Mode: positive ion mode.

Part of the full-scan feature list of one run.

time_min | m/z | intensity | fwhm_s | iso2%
15.68 | 182.965 | 4.9e1 | 7 | -
15.68 | 575.486 | 3.8e1 | 5 | -
15.68 | 652.619 | 3.7e1 | 4 | -
15.69 | 566.402 | 5.9e1 | 4 | -
15.69 | 591.523 | 4.6e1 | 5 | -
15.69 | 603.513 | 3.8e1 | 3 | -
15.69 | 525.486 | 3.2e1 | 19 | -
15.69 | 782.509 | 2.2e1 | 4 | -
15.69 | 839.419 | 2.1e1 | 8 | -
15.69 | 730.638 | 1.6e1 | 5 | -
15.70 | 144.983 | 6.6e1 | 12 | -
15.70 | 676.618 | 4.3e1 | 4 | -
15.70 | 690.626 | 3.6e1 | 8 | -
15.70 | 656.563 | 3.4e1 | 6 | -
15.70 | 614.520 | 3.4e1 | 3 | -
15.70 | 625.605 | 2.4e1 | 9 | -
15.70 | 643.564 | 1.9e1 | 4 | -
15.70 | 648.594 | 5.3e1 | 10 | -
15.70 | 529.335 | 5.1e1 | 6 | -
15.70 | 932.553 | 5.1e1 | 5 | -
15.70 | 365.253 | 4.7e1 | 6 | -
15.70 | 496.455 | 4.2e1 | 4 | -
15.70 | 565.511 | 4.2e1 | 10 | -
15.70 | 702.642 | 2.4e1 | 10 | -
15.70 | 559.471 | 1.5e1 | 3 | -
15.71 | 590.523 | 6.6e1 | 12 | -
15.71 | 612.481 | 3.8e1 | 4 | -
15.71 | 628.524 | 3.7e1 | 9 | -
15.71 | 623.575 | 3.5e1 | 8 | -
15.71 | 670.582 | 2.7e1 | 6 | -
15.72 | 186.980 | 4.0e1 | 9 | -
15.72 | 508.447 | 3.9e1 | 10 | -
15.73 | 534.462 | 4.6e1 | 3 | -
15.73 | 581.549 | 4.2e1 | 9 | -
15.73 | 649.595 | 3.6e1 | 10 | -
15.73 | 677.607 | 3.4e1 | 5 | -
15.73 | 673.600 | 1.8e1 | 4 | -
15.74 | 576.514 | 7.6e1 | 4 | -
15.74 | 604.542 | 6.6e1 | 4 | -
15.74 | 554.532 | 6.4e1 | 2 | -
15.74 | 658.588 | 4.4e1 | 4 | -
15.74 | 607.558 | 3.6e1 | 4 | -
15.74 | 551.502 | 3.4e1 | 3 | -
15.74 | 643.548 | 2.3e1 | 7 | -
15.75 | 602.515 | 6.2e1 | 12 | -
15.75 | 568.532 | 5.8e1 | 5 | -
15.75 | 512.486 | 3.9e1 | 21 | -
15.75 | 539.492 | 3.7e1 | 3 | -
15.75 | 589.513 | 3.5e1 | 6 | -
15.75 | 668.550 | 2.3e1 | 4 | -
15.75 | 698.594 | 2.0e1 | 9 | -
15.75 | 582.549 | 6.0e1 | 10 | -
15.75 | 630.545 | 5.1e1 | 11 | -
15.75 | 686.611 | 2.8e1 | 3 | -
15.75 | 700.618 | 2.7e1 | 7 | -
15.76 | 634.586 | 7.2e1 | 8 | -
15.76 | 522.466 | 5.3e1 | 4 | -
15.76 | 619.556 | 4.5e1 | 10 | -
15.76 | 572.365 | 4.0e1 | 3 | -
15.76 | 635.575 | 3.7e1 | 4 | -
15.76 | 595.558 | 3.4e1 | 7 | -
15.76 | 110.023 | 1.9e1 | 10 | -
15.76 | 1167.548 | 1.9e1 | 5 | -
15.76 | 710.623 | 1.9e1 | 5 | -
15.77 | 813.451 | 8.1e1 | 3 | -
15.77 | 524.485 | 6.4e1 | 15 | -
15.77 | 976.469 | 4.4e1 | 5 | -
15.77 | 586.498 | 3.3e1 | 6 | -
15.77 | 601.512 | 3.2e1 | 10 | -
15.77 | 589.504 | 3.2e1 | 8 | -
15.77 | 257.237 | 1.7e1 | 4 | -
15.78 | 354.179 | 8.3e1 | 5 | -
15.78 | 975.490 | 8.0e1 | 3 | -
15.78 | 607.382 | 7.2e1 | 3 | -
15.78 | 596.562 | 6.3e1 | 23 | -
15.78 | 510.471 | 5.4e1 | 7 | -
15.78 | 839.434 | 2.7e1 | 10 | -
15.78 | 655.547 | 2.4e1 | 4 | -
15.78 | 663.610 | 2.4e1 | 8 | -
15.78 | 158.964 | 2.4e1 | 9 | -
15.79 | 648.601 | 6.3e1 | 8 | -
15.79 | 406.310 | 4.7e1 | 4 | -
15.79 | 603.514 | 4.4e1 | 13 | -
15.79 | 609.560 | 3.7e1 | 8 | -
15.79 | 113.017 | 3.5e1 | 6 | -
15.79 | 625.591 | 3.1e1 | 10 | -
15.79 | 611.586 | 2.7e1 | 9 | -
15.79 | 657.564 | 2.3e1 | 4 | -
15.79 | 705.654 | 1.6e1 | 4 | -
15.80 | 568.541 | 6.6e1 | 12 | -
15.80 | 672.583 | 3.7e1 | 4 | -
15.80 | 782.509 | 3.7e1 | 6 | -
15.80 | 356.173 | 3.5e1 | 5 | -
15.80 | 556.537 | 3.3e1 | 12 | -
15.80 | 542.530 | 2.9e1 | 17 | -
15.80 | 245.875 | 1.9e1 | 4 | -
15.81 | 595.549 | 4.4e1 | 3 | -
15.81 | 642.555 | 3.9e1 | 7 | -
15.81 | 651.608 | 3.5e1 | 8 | -
15.81 | 413.243 | 3.4e1 | 6 | -
15.81 | 561.475 | 2.7e1 | 8 | -
15.81 | 482.426 | 2.5e1 | 8 | -
15.81 | 930.534 | 1.9e1 | 3 | -
15.81 | 970.529 | 1.8e1 | 3 | -
15.81 | 621.566 | 4.1e1 | 5 | -
15.81 | 572.493 | 3.4e1 | 4 | -
15.81 | 684.587 | 2.6e1 | 12 | -
15.81 | 547.457 | 2.4e1 | 6 | -
15.81 | 103.963 | 2.3e1 | 9 | -
15.81 | 455.251 | 1.5e1 | 4 | -
15.82 | 554.522 | 7.1e1 | 8 | -
15.82 | 588.517 | 6.4e1 | 7 | -
15.82 | 596.571 | 6.2e1 | 13 | -
15.82 | 628.534 | 4.5e1 | 10 | -
15.82 | 600.498 | 4.2e1 | 6 | -
15.82 | 577.512 | 4.1e1 | 14 | -
15.82 | 549.476 | 3.9e1 | 11 | -
15.82 | 146.982 | 3.6e1 | 25 | -
15.82 | 716.642 | 2.5e1 | 4 | -
15.82 | 514.496 | 1.8e1 | 12 | -
15.82 | 687.611 | 1.8e1 | 8 | -
15.82 | 693.650 | 1.7e1 | 8 | -
15.82 | 513.486 | 1.7e1 | 3 | -
15.83 | 550.501 | 7.8e1 | 17 | -
15.83 | 608.573 | 7.5e1 | 9 | -
15.83 | 636.591 | 6.2e1 | 8 | -
15.83 | 632.554 | 6.1e1 | 3 | -
15.83 | 600.523 | 4.4e1 | 6 | -
15.83 | 567.534 | 4.2e1 | 4 | -
15.84 | 590.520 | 7.4e1 | 19 | -
15.84 | 510.464 | 5.1e1 | 9 | -
15.84 | 581.550 | 4.3e1 | 3 | -
15.84 | 223.982 | 3.3e1 | 17 | -
15.84 | 698.599 | 2.8e1 | 4 | -
15.84 | 504.421 | 1.6e1 | 7 | -
15.84 | 101.016 | 1.5e1 | 4 | -
15.85 | 574.493 | 5.3e1 | 19 | -
15.85 | 591.525 | 4.9e1 | 5 | -
15.85 | 546.462 | 4.1e1 | 7 | -
15.85 | 705.635 | 2.3e1 | 8 | -
15.86 | 184.985 | 6.0e1 | 6 | -
15.86 | 141.980 | 5.2e1 | 4 | -
15.86 | 586.492 | 3.5e1 | 7 | -
15.86 | 539.503 | 3.5e1 | 11 | -
15.86 | 498.462 | 3.2e1 | 6 | -
15.86 | 136.027 | 2.1e1 | 8 | -
15.86 | 521.442 | 2.0e1 | 6 | -
15.86 | 976.491 | 2.0e1 | 4 | -
15.86 | 662.609 | 6.1e1 | 11 | -
15.86 | 674.593 | 3.7e1 | 3 | -
15.86 | 494.438 | 2.7e1 | 5 | -
15.87 | 650.606 | 5.7e1 | 20 | -
15.87 | 657.547 | 2.8e1 | 4 | -
15.88 | 380.187 | 6.6e1 | 5 | -
15.88 | 632.569 | 6.3e1 | 20 | -
15.88 | 548.476 | 5.4e1 | 13 | -
15.88 | 567.526 | 5.0e1 | 4 | -
15.88 | 522.467 | 4.8e1 | 12 | -
15.88 | 600.510 | 4.2e1 | 6 | -
15.88 | 597.573 | 3.1e1 | 15 | -
15.88 | 647.573 | 3.0e1 | 6 | -
15.88 | 599.378 | 2.7e1 | 3 | -
15.88 | 145.955 | 2.7e1 | 9 | -
15.88 | 527.504 | 2.7e1 | 5 | -
15.88 | 492.430 | 2.1e1 | 5 | -
15.89 | 606.550 | 7.8e1 | 30 | -
15.89 | 576.507 | 6.9e1 | 6 | -
15.89 | 485.322 | 4.9e1 | 7 | -
15.89 | 520.453 | 4.3e1 | 8 | -
15.89 | 537.481 | 3.6e1 | 15 | -
15.89 | 547.469 | 2.2e1 | 5 | -
15.89 | 788.386 | 1.7e1 | 8 | -
15.89 | 545.443 | 1.7e1 | 4 | -
15.89 | 265.246 | 1.7e1 | 2 | -
15.90 | 608.562 | 7.1e1 | 9 | -
15.90 | 380.193 | 5.8e1 | 4 | -
15.90 | 617.531 | 3.3e1 | 11 | -
15.90 | 700.626 | 3.1e1 | 3 | -
15.90 | 406.313 | 2.9e1 | 5 | -
15.90 | 339.165 | 2.5e1 | 4 | -
15.90 | 691.440 | 2.4e1 | 4 | -
15.91 | 540.509 | 7.1e1 | 36 | -
15.91 | 243.878 | 3.6e1 | 9 | -
15.91 | 601.505 | 2.8e1 | 5 | -
15.91 | 484.457 | 2.2e1 | 5 | -
15.91 | 229.145 | 1.8e1 | 3 | -
15.91 | 732.661 | 1.7e1 | 5 | -
15.91 | 695.616 | 1.7e1 | 3 | -
15.91 | 687.579 | 1.6e1 | 3 | -
15.92 | 622.573 | 6.9e1 | 7 | -
15.92 | 144.986 | 5.6e1 | 6 | -
15.92 | 656.558 | 4.0e1 | 6 | -
15.92 | 141.988 | 3.7e1 | 5 | -
15.92 | 692.641 | 2.9e1 | 12 | -
15.92 | 787.406 | 2.8e1 | 6 | -
15.92 | 739.411 | 2.1e1 | 6 | -
15.92 | 536.483 | 6.2e1 | 30 | -
15.92 | 563.497 | 4.8e1 | 2 | -
15.92 | 560.472 | 4.1e1 | 6 | -
15.92 | 612.591 | 2.8e1 | 4 | -
